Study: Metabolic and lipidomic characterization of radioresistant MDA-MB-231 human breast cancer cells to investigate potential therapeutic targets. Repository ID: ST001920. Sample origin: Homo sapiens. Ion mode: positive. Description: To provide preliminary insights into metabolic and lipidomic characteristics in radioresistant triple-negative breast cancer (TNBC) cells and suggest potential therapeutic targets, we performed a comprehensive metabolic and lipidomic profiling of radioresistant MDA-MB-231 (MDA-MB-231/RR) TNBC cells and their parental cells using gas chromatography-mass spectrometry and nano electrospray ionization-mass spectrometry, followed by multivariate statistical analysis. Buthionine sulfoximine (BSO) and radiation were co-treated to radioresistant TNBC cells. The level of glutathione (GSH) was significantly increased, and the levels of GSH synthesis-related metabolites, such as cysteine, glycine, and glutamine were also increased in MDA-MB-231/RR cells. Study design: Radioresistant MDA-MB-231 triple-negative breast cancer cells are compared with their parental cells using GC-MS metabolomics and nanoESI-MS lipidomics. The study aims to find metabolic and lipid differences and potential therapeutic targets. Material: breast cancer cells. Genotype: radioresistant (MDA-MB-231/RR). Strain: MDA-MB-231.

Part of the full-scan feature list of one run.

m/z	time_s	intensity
822.7	61	2.6e4
577.9	61	3.8e4
615.0	61	3.1e4
821.2	61	3.1e4
607.0	61	2.6e4
718.4	61	2.5e4
744.4	61	2.1e4
579.9	62	2.9e4
735.5	62	2.1e4
1033.0	62	2.1e4
582.7	62	2.0e4
782.6	62	3.3e4
624.5	62	2.9e4
522.5	62	2.2e4
823.2	62	2.2e4
693.3	62	2.1e4
774.5	62	3.6e4
985.4	62	3.4e4
985.1	62	2.7e4
796.4	62	2.6e4
836.4	62	2.1e4
983.6	62	2.1e4
768.7	62	2.0e4
758.7	62	3.5e4
1033.4	62	2.0e4
626.9	62	3.0e4
563.7	62	2.4e4
686.2	62	2.3e4
639.5	62	2.0e4
633.2	62	2.0e4
532.2	62	3.9e4
685.1	62	2.9e4
733.6	62	2.8e4
831.8	62	2.7e4
626.4	62	2.6e4
758.3	62	3.4e4
810.6	62	2.7e4
684.0	62	2.5e4
1037.6	62	2.5e4
798.7	62	2.4e4
